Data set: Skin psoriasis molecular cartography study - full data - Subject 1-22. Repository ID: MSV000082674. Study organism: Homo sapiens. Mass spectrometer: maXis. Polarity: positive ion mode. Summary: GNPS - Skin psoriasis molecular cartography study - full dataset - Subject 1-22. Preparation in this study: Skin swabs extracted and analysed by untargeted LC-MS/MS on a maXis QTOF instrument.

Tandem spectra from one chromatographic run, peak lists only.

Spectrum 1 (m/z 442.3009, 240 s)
peak_mz,RelativeIntensity
391.2481,999
425.2090,913
151.1131,749
241.1102,730
133.0903,711
244.1428,663
103.0736,644
245.0289,644
183.0979,625
107.0493,605
367.2389,605
434.1623,605
223.1297,586
105.0308,567
143.1038,567
269.1128,567
239.1213,548
300.0624,548
321.2403,548
409.2139,548
408.2413,538
390.1973,529
439.2306,529
439.2889,519
440.2537,519
147.1126,509
251.1945,509
267.1531,509

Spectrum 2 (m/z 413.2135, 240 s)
peak_mz,RelativeIntensity
413.2172,999
93.0700,492
253.1075,377
397.2304,373
155.1063,339
99.0788,280
344.1131,272
380.2401,265
300.0865,253
189.1118,250
191.1430,246
213.1329,239
99.0433,235
125.0908,235
153.0892,224
199.1097,224
274.9029,220
97.0667,216
208.0813,212
379.2145,212
129.0867,205
127.0686,201
245.1347,201
190.0972,198
379.2754,198
195.0979,190
377.2431,186
207.1446,183

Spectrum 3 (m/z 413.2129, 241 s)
peak_mz,RelativeIntensity
413.2145,999
93.0680,304
218.1626,304
115.0954,296
265.1324,283
239.0380,275
283.1846,270
134.0298,262
241.1079,254
169.1222,241
253.1135,241
287.2032,241
93.0067,237
144.0494,237
377.1879,233
349.1909,229
394.1889,229
227.1444,225
335.1844,225
398.2172,225
221.1443,212
184.0932,208
159.1020,204
411.2002,204
201.1287,200
227.0605,200
343.2209,200
393.9956,196

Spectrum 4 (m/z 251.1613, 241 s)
peak_mz,RelativeIntensity
139.1082,999
217.1201,850
191.9269,806
129.0911,746
208.0983,597
205.1179,239

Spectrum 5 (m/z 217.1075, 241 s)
peak_mz,RelativeIntensity
217.1068,999
83.0848,515
148.9992,500
139.1152,484
135.1161,477
151.9842,469
121.1008,462
158.9290,447
155.0681,439
97.0666,424
200.1319,401
153.1284,378
173.0904,363
154.1264,235
113.8829,212

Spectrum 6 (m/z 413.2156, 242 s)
peak_mz,RelativeIntensity
413.2145,999
393.2737,266
255.0941,256
227.1244,243
209.1253,240
129.0978,211
143.1037,208
307.2432,205
207.1358,202
284.1388,202
393.2264,202
193.1564,199
317.2404,199
376.2288,199
167.1039,195
332.1775,195
361.2174,195
163.0708,192
229.0900,192
235.0438,189
377.2526,189
149.0623,183
294.0387,183
290.1451,176
209.0773,173
333.1674,170
395.2434,170
267.0911,163

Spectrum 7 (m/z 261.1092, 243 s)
peak_mz,RelativeIntensity
261.1127,999
219.1268,407
99.0470,346
177.0914,340
238.0647,329
208.1355,301
150.1346,290
189.1252,268
259.0529,262
259.1137,206
227.1606,195
197.1144,167
183.0562,162
181.0899,123

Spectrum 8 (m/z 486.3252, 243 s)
peak_mz,RelativeIntensity
486.3260,999
188.1014,424
179.1094,407
143.1156,402
84.0407,391
249.1503,357
454.2300,346
118.0919,340
423.2052,340
300.2067,329
359.1386,329
350.2058,318
178.9960,307
184.0419,307
198.0561,307
147.1100,301
112.0909,296
253.1799,296
313.0865,296
387.2102,296
467.2917,296
469.3008,296
435.2685,290
351.2110,285
467.2269,285
387.0929,279
125.0929,273
148.1244,273

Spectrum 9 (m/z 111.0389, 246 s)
peak_mz,RelativeIntensity
99.0095,999
97.0295,810
96.0099,579
105.0124,505
88.0215,484
100.0189,273
97.0060,179

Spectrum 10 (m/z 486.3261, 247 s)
peak_mz,RelativeIntensity
486.3246,999
385.2389,533
254.1457,396
354.2502,375
358.1222,375
296.1560,370
123.0381,365
125.0587,320
471.3099,320
147.1100,314
207.0986,314
287.1193,314
167.0885,304
309.2082,304
332.1739,299
389.3295,299
435.2230,299
449.2611,299
107.0862,294
123.0800,294
340.1232,289
249.1535,284
209.1579,279
391.1478,279
225.1116,274
175.1023,269
471.2636,269
191.0768,259

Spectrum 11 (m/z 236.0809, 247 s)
peak_mz,RelativeIntensity
236.0794,999
155.0678,340
216.1003,214
148.0664,211
219.1386,211
165.0570,196
215.0758,196
214.0838,193
146.0414,190
160.0588,187
155.0978,184
117.0895,178
181.0659,175
91.0841,160
185.0168,160
221.0320,160
203.0221,153
194.9351,150
217.1478,141
144.0732,129
218.1186,126
173.0852,123
125.0596,120
163.0220,120
167.0038,117
229.0419,111
104.0307,90
159.0393,63

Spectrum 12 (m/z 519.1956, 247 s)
peak_mz,RelativeIntensity
519.1933,999
517.1567,170
507.4894,133
475.2095,112
472.2685,105
213.1095,99
367.7231,95
176.0664,94
149.0946,92
483.2573,91
323.2026,88
152.1190,87
261.1369,83
344.0648,83
291.2094,82
90.0625,78
508.5290,76
243.2519,75
287.1594,75
455.1869,75
179.1104,74
475.1198,72
239.1087,71
273.1158,71
345.1720,71
207.1001,70
231.1195,70
482.2747,70

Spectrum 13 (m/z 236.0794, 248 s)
peak_mz,RelativeIntensity
236.0797,999
173.0851,281
103.0778,228
100.9914,222
111.0850,222
145.0145,222
201.0553,218
166.9977,212
218.1126,208
181.0596,205
203.0164,195
111.0431,192
117.0572,182
155.0681,179
189.1143,172
214.0843,165
118.0574,152
229.0719,149
219.1444,146
181.0364,139
145.0508,129
120.0965,126
177.0279,112
217.1009,99
228.9155,99
111.0578,96
163.0251,76
157.0648,73

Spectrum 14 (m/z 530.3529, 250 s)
peak_mz,RelativeIntensity
278.1872,999
530.3540,899
483.2797,708
104.0693,681
211.1378,608
408.2491,608
143.1062,536
270.1802,536
356.1238,536
488.1736,536
514.2297,536
299.1332,527
353.1998,527
385.2571,527
217.1655,518
266.1434,518
271.0272,509
335.1846,500
498.5281,500
510.2792,500
213.1134,490
229.9274,490
345.6599,490
374.4474,490
513.3059,490
233.1521,481
177.1127,472
103.0739,463

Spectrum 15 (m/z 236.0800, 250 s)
peak_mz,RelativeIntensity
236.0796,999
214.1120,193
152.9244,190
155.0680,182
201.0753,179
203.0902,160
165.1286,151
163.0272,146
170.0595,146
187.0615,146
234.1396,135
145.0869,132
142.0356,127
159.0344,118
146.0222,113
229.0781,113
230.0812,107
219.1122,105
189.2047,66
180.0722,58
163.1090,22

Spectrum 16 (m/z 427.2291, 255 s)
peak_mz,RelativeIntensity
427.2296,999
183.0993,170
217.1420,145
359.2480,132
196.1138,125
245.1377,125
139.1199,117
221.9433,113
167.0321,112
211.0969,110
337.1527,110
239.1211,103
245.0101,102
294.1513,102
409.2177,102
115.0698,100
277.1751,100
193.0827,98
304.1603,95
305.0797,95
310.0934,95
125.0952,93
207.0959,92
251.0872,92
358.2051,92
149.0939,90
227.1235,90
175.1076,88

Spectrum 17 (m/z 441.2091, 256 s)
peak_mz,RelativeIntensity
441.2130,999
439.2636,555
237.0904,456
93.0680,403
129.0798,374
151.0837,368
383.2812,362
95.0869,350
235.1302,345
91.0557,339
111.0767,339
137.0595,333
213.1124,333
237.1516,333
167.1066,327
267.1627,327
352.1917,327
223.1188,321
281.0577,321
265.1486,315
245.0731,310
351.0845,310
355.1414,310
409.2136,304
99.0767,298
421.2568,298
142.9373,286
173.1349,275

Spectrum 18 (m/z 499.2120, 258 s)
peak_mz,RelativeIntensity
499.2133,999
497.2369,111
171.1135,91
327.6531,79
181.0899,74
262.0789,73
429.2548,69
275.0773,68
301.1375,68
392.1903,68
437.2450,67
461.2393,67
431.2836,66
276.1566,64
289.1808,62
444.1979,62
463.3332,62
483.3230,62
209.1147,59
208.0983,58
464.2798,58
205.1151,57
210.1221,55
444.2775,55
113.0570,54
423.4588,54
483.2924,53
85.0479,52

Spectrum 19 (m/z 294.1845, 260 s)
peak_mz,RelativeIntensity
233.1326,999
277.2148,838
95.0849,758
105.0715,746
137.0978,701
123.0778,689
130.9977,677
158.0906,643
205.1009,632
125.0974,609
189.1117,597
203.0873,597
131.0819,586
132.0647,586
145.0629,586
277.1917,586
275.1949,574
193.1352,563
230.0208,563
259.1682,563
257.1527,551
161.1270,517
187.1076,505
100.0248,494
165.1285,482
218.1098,459
171.1058,437
245.0598,437

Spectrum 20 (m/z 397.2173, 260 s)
peak_mz,RelativeIntensity
397.2197,999
352.1805,625
379.2365,569
160.1217,560
204.0801,560
108.0863,544
341.2424,544
235.1719,536
395.2871,528
344.2678,520
212.0081,503
85.0608,487
187.0940,487
217.0454,471
155.1028,447
269.0180,447
387.6839,439
122.0873,430
223.1622,422
395.2347,422
175.0349,414
363.2115,406
223.1266,398
233.1915,398
165.1311,390
245.1906,390
283.2014,390
159.1121,382

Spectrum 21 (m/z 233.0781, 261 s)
peak_mz,RelativeIntensity
233.0781,999
191.0659,690
173.0826,495
189.0980,463
217.1023,463
91.0576,447
155.0533,366
216.1267,357
215.1575,252
218.1216,252
180.1068,211
218.1010,203
210.1020,195
217.1713,146

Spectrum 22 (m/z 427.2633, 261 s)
peak_mz,RelativeIntensity
425.2405,999
427.2675,999
155.1078,657
179.0652,648
221.1621,648
367.2119,630
350.2059,603
211.1637,567
113.0591,558
207.1330,549
212.0921,549
143.1103,540
391.1990,540
189.1280,531
348.0812,522
209.1292,513
211.0915,504
243.0721,495
295.1921,477
327.1604,468
167.1040,459
206.1300,459
215.0700,459
412.0213,459
249.0877,432
395.2316,432
177.0888,423
135.0791,414

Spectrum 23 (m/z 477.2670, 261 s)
peak_mz,RelativeIntensity
477.2616,999
285.1048,592
340.0646,584
191.1401,553
145.0533,530
396.2396,530
227.1221,507
439.2594,507
143.1085,484
140.0641,461
147.0690,461
99.0431,453
175.0708,453
251.0871,453
459.3372,438
210.1366,430
173.0983,423
125.0596,415
345.2422,415
462.2689,415
109.0806,407
162.0671,407
271.1285,407
461.2814,407
258.1386,400
265.1486,400
441.2408,400
441.2700,400

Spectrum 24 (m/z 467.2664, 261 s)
peak_mz,RelativeIntensity
467.2692,999
280.1751,587
153.0965,520
228.1582,513
167.0809,506
404.6539,500
101.0574,493
121.0396,493
255.1037,452
289.1843,452
197.0015,446
123.0403,439
249.1159,439
361.1534,432
279.1910,419
245.1501,398
189.1718,385
281.1176,371
449.2397,364
149.0623,358
175.0787,358
233.1095,358
293.1804,358
165.0890,351
139.0472,344
239.0596,344
353.1884,344
210.1193,331

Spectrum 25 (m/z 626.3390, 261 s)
peak_mz,RelativeIntensity
626.3470,999
193.1241,688
442.2477,672
527.6005,596
609.3260,579
147.0811,571
575.3539,571
217.1117,554
344.1977,554
118.0466,546
168.1052,529
261.1298,529
156.0401,512
375.2478,512
385.1008,512
410.2679,512
267.1334,504
284.1992,504
349.2430,495
573.2515,495
624.4141,495
293.0885,487
382.1144,487
187.0831,479
213.0776,479
215.1021,470
416.1638,470
256.1272,462

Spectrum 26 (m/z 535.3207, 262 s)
peak_mz,RelativeIntensity
535.3212,999
533.3115,770
533.2625,711
131.0500,494
533.3468,464
133.1016,458
405.6623,435
521.2634,429
448.9200,405
395.2475,394
235.0530,388
321.1617,364
147.1149,353
337.1016,347
161.0967,341
151.0763,335
205.1294,335
108.0883,329
291.1510,329
433.2140,329
143.1061,323
256.1303,323
418.2225,323
452.2241,323
109.0972,317
532.7593,317
349.1910,311
172.1058,306

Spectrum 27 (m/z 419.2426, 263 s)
peak_mz,RelativeIntensity
417.2171,999
133.0856,826
398.2014,826
119.0835,777
169.0809,777
208.1442,765
227.1294,691
191.0681,679
417.7145,679
385.2647,666
203.0618,654
243.0938,654
293.2095,654
299.1503,641
182.0839,629
195.1072,629
205.0867,629
341.1763,629
385.1320,629
383.2487,617
163.1115,604
245.1334,592
291.1959,592
372.0890,592
217.0132,555
293.1770,555
350.1167,555
386.2877,555

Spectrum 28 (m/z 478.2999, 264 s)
peak_mz,RelativeIntensity
443.2581,999
189.1239,702
458.2175,641
265.1034,513
285.1049,493
292.1704,493
335.2028,486
227.1299,466
269.1877,446
173.1180,439
364.2163,425
217.1128,412
425.2505,412
443.2979,412
100.1104,405
245.1346,405
273.0272,405
209.0430,398
143.1038,391
267.1562,385
289.1013,385
478.3032,385
214.1702,378
325.2074,378
337.1638,378
299.1607,371
137.0595,364
233.1156,364

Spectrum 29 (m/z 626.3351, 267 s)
peak_mz,RelativeIntensity
626.3334,999
193.0882,731
227.1205,669
223.0612,660
260.1049,660
299.1588,660
149.0575,642
202.1083,642
623.3322,633
155.0434,624
155.0732,624
336.0768,616
220.0784,598
326.1150,598
347.1583,571
412.1506,571
101.0594,544
183.0993,544
491.0592,544
418.1535,535
434.2118,518
492.2935,518
141.0895,508
151.1179,500
308.1082,500
463.1628,500
525.3109,500
313.2133,490

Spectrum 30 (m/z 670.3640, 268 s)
peak_mz,RelativeIntensity
670.3689,999
155.0704,710
653.3342,634
261.1356,493
217.1066,485
389.1868,381
654.3372,349
287.1460,289
95.0849,281
199.1376,265
225.1385,265
617.3046,265
347.1805,261
365.2109,261
89.0597,257
253.0535,253
121.0681,249
125.1063,249
383.0594,249
518.2722,249
221.1591,245
338.1939,245
124.0834,241
247.0962,241
365.1198,241
177.1153,237
624.3581,237
225.1057,233

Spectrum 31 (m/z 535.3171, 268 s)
peak_mz,RelativeIntensity
380.2398,999
515.2878,942
237.1302,827
157.0799,815
193.1186,769
533.3193,723
516.2963,712
173.0225,700
251.1313,689
309.1939,666
230.1595,655
173.0774,643
282.2755,643
501.2971,643
107.0863,620
295.1580,620
381.1863,597
383.0672,597
407.1773,586
375.2094,574
383.1372,574
435.2231,574
499.1832,574
517.2547,574
401.9512,563
437.2702,551
517.3029,540
203.0675,528

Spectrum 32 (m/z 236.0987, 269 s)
peak_mz,RelativeIntensity
236.0985,999
227.0937,532
94.0237,467
107.0801,467
219.1712,467
219.1152,459
210.0733,435
163.0481,419
93.0719,403
128.0745,395
125.0997,379
151.0789,379
193.0193,362
210.0532,362
227.0577,362
197.9640,338
209.0460,242

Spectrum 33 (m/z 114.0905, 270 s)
peak_mz,RelativeIntensity
114.0900,999
87.0414,117

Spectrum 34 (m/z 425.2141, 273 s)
peak_mz,RelativeIntensity
425.2139,999
205.0611,599
167.1083,528
249.1819,521
101.0614,492
322.1173,492
393.2622,478
165.0928,471
140.0665,457
267.0978,450
153.0892,421
245.0350,421
245.1377,407
109.0641,400
143.1109,400
279.1414,400
191.1429,392
391.2188,378
207.0988,364
387.2497,364
139.1129,357
162.9770,350
189.1254,350
273.1126,350
316.1475,350
423.2873,350
216.0917,342
390.1304,328

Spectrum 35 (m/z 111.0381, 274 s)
peak_mz,RelativeIntensity
88.0215,999
94.8835,387
100.0308,182
99.0866,168
99.0649,153
101.0474,44

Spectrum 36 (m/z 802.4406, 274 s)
peak_mz,RelativeIntensity
802.4415,999
217.1048,643
264.0719,635
256.1909,534
652.9122,527
120.0814,511
173.0795,503
781.7443,496
245.0568,480
752.4045,480
107.0492,472
127.0730,465
449.2445,465
349.1615,449
559.2025,449
137.0582,441
155.0711,441
177.0518,441
331.1290,441
363.2192,441
507.7899,441
700.3819,434
177.1074,426
507.2480,426
404.1264,418
521.2397,418
341.0736,410
700.2504,410

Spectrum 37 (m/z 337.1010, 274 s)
peak_mz,RelativeIntensity
337.1048,999
197.1118,353
303.1627,342
260.9989,331
293.2112,326
210.0704,320
133.0856,283
117.0918,251
319.1840,251
79.0559,246
267.0913,246
303.2215,246
273.2310,240
260.1133,230
302.2047,230
121.0397,214
131.1070,214
318.2080,214
209.0804,203
292.2316,198
319.2835,198
156.0774,176
317.2300,176
335.1482,171
225.0073,160
255.0943,160

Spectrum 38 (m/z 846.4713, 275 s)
peak_mz,RelativeIntensity
261.1515,999
389.1728,904
390.6566,892
427.2227,892
175.1497,845
333.1857,845
296.1288,833
126.0665,797
193.1849,761
217.1274,750
808.9891,750
238.1323,726
137.0618,714
427.2720,714
167.0681,678
437.2577,678
285.1149,666
301.0997,666
536.2156,666
345.1721,654
458.2642,654
607.3333,654
830.4311,654
434.2035,642
281.1877,630
675.9708,630
431.9364,619
209.0832,595

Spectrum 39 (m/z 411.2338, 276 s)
peak_mz,RelativeIntensity
411.2338,999
371.0163,422
384.7423,412
409.2356,335
159.1172,325
323.0743,325
189.1129,298
373.1830,293
279.0983,280
177.1260,275
201.1148,275
163.1243,266
257.0445,266
359.1767,261
363.2458,261
393.2389,261
157.0949,252
171.9599,238
306.1330,238
376.2539,234
137.0619,229
101.0595,220
138.0949,220
158.1007,220
225.0760,220
409.1817,220
214.1266,206
245.0600,206

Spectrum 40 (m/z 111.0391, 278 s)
peak_mz,RelativeIntensity
99.0148,999
87.0029,682
97.0299,615
79.0171,605
111.0370,586
88.0207,567
77.9972,547
96.0100,298
90.0041,202
108.8857,125

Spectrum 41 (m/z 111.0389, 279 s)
peak_mz,RelativeIntensity
88.0199,999
99.0105,957
97.0256,900
79.0153,844
99.0372,324
100.1244,211

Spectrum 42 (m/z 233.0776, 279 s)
peak_mz,RelativeIntensity
233.0761,999
217.1083,450
216.0977,277
215.1548,215
199.0957,206
196.9780,182
192.9613,136
115.0742,120
193.8820,41

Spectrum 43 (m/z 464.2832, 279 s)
peak_mz,RelativeIntensity
429.2479,999
245.1361,948
241.1412,717
411.2324,673
171.0991,652
407.3622,594
430.2542,594
114.1017,521
227.1311,521
189.1156,500
358.2167,492
185.1172,485
139.1107,478
434.7260,478
123.0757,470
259.1538,470
307.1565,463
430.3022,456
111.0810,449
428.3127,442
123.0404,434
267.1662,434
167.1068,427
173.1325,427
212.1340,427
449.2912,420
208.1416,413
246.1661,413

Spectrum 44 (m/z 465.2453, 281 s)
peak_mz,RelativeIntensity
465.2460,999
133.0639,744
225.1028,646
297.1317,620
384.2355,536
113.0571,444
133.0994,431
233.0428,405
149.0212,385
185.1549,385
305.1384,385
239.1274,379
331.1931,366
185.1008,359
279.1176,359
259.1547,353
411.1827,353
400.2433,346
183.1075,333
248.1381,333
392.9155,333
111.0789,327
175.1472,327
245.1364,327
246.1422,327
374.1436,327
217.1468,320
311.1447,320

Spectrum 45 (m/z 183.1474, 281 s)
peak_mz,RelativeIntensity
113.9636,999
139.9842,570
151.0691,552
159.9699,552
84.9600,526
183.1505,491
80.9604,482
125.0931,473
97.9658,447
140.8865,394
155.1054,386
114.9675,377
141.9610,377
77.0520,237
161.9711,210

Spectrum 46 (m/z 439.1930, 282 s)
peak_mz,RelativeIntensity
439.1911,999
144.0805,111
193.0800,109
291.1553,109
374.8437,109
359.2067,106
405.2381,106
437.2876,102
127.0730,101
201.1316,101
169.0861,97
139.1129,87
184.0717,87
437.2619,87
250.1777,84
317.0671,84
203.1015,82
239.1273,82
273.1060,80
285.1418,80
225.1684,77
311.1796,77
397.1946,77
115.1104,75
151.1106,75
207.1245,73
279.1579,70
337.1893,70

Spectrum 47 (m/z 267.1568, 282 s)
peak_mz,RelativeIntensity
131.9734,999
189.1035,816
251.1408,816
247.2151,774
264.2216,746
195.1240,732
237.1088,732
233.1520,718
236.2372,703
228.1043,661
267.1554,661
169.1611,647
97.0980,633
121.0615,619
177.0492,619
231.1378,619
249.2070,591
223.1177,577
249.1411,577
126.0933,563
145.1012,549
219.9487,535
251.2030,520
135.1115,506
259.1331,422
229.0360,281
167.1375,253

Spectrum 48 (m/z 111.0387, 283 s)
peak_mz,RelativeIntensity
98.5132,999
99.5324,672
99.0134,557
81.9598,524
89.5031,385
99.5959,188
109.1596,188
98.7643,115

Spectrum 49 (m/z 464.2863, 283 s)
peak_mz,RelativeIntensity
429.2525,999
227.1277,880
153.0941,579
237.0778,534
241.1416,514
245.1378,490
405.6826,396
193.0839,366
189.1126,361
150.0300,346
222.1715,331
430.2525,331
410.3205,326
133.0673,321
178.1328,321
275.0512,311
434.7258,287
449.2235,282
311.0710,277
229.1594,272
216.1034,267
122.9301,257
171.1007,257
242.1480,257
259.1516,257
163.1446,252
252.1784,247
431.2551,237

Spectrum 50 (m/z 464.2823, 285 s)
peak_mz,RelativeIntensity
429.2479,999
237.0705,663
255.1579,624
307.9095,605
456.2792,605
211.0946,596
193.0879,586
121.0397,557
131.0842,557
276.1139,557
150.0617,547
125.0909,538
253.1834,538
181.0794,519
309.0967,519
411.2473,500
236.1273,490
327.2686,480
418.2432,480
461.2218,471
115.0720,451
149.0260,451
199.1462,451
337.1530,451
221.1120,442
419.2846,432
447.2546,432
91.0482,423

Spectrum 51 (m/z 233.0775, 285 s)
peak_mz,RelativeIntensity
233.0790,999
169.0965,386
201.0725,346
113.0571,290
195.0324,227
217.1021,221
205.0271,204
216.1298,193
218.1041,193
199.0873,170
167.9584,91
125.0909,79
223.1742,34
